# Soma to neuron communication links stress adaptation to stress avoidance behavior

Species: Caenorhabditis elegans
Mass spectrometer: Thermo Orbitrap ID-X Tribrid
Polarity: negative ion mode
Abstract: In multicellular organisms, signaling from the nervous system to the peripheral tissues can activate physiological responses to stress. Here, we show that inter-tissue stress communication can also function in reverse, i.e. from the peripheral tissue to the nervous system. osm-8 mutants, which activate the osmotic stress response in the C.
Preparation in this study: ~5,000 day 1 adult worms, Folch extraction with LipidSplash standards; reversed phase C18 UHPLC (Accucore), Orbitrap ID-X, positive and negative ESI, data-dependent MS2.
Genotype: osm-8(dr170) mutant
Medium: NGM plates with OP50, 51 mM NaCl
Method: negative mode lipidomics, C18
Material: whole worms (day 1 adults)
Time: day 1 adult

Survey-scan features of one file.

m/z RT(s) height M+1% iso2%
455.3010 562 4.4e4 - -
853.5781 563 1.4e5 29 -
762.5065 563 1.3e5 54 -
467.3738 563 5.8e4 - -
295.1550 563 5.7e4 - -
589.3589 563 4.4e4 - -
565.2862 563 3.9e4 - -
477.3065 563 3.8e4 - -
555.3836 565 2.1e5 45 -
908.5619 565 1.4e5 60 -
281.1757 565 5.1e4 - -
469.2439 565 4.6e4 - -
273.9784 565 4.2e4 - -
829.5340 565 3.8e4 - -
513.3065 565 3.7e4 - -
693.4729 566 1.2e5 - -
834.5277 566 9.4e4 - -
920.5618 566 9.3e4 - -
381.3733 566 8.2e4 - -
404.2003 566 5.9e4 - -
543.3534 566 4.2e4 - -
489.1967 566 4.0e4 - -
471.3323 566 3.8e4 - -
587.3433 566 3.8e4 - -
417.2853 566 3.7e4 - -
745.5016 568 2.0e5 47 -
337.2359 568 6.1e4 - -
589.2861 568 5.9e4 - -
280.2361 568 5.9e4 - -
432.1953 568 3.9e4 - -
416.0215 568 3.8e4 - -
485.4571 569 2.1e5 - -
697.4801 569 6.8e4 - -
529.3014 569 6.4e4 - -
840.5306 569 5.0e4 - -
545.3327 569 4.5e4 - -
376.2054 569 4.5e4 - -
603.3381 569 4.3e4 - -
447.2956 569 3.8e4 - -
381.3370 571 1.4e5 - -
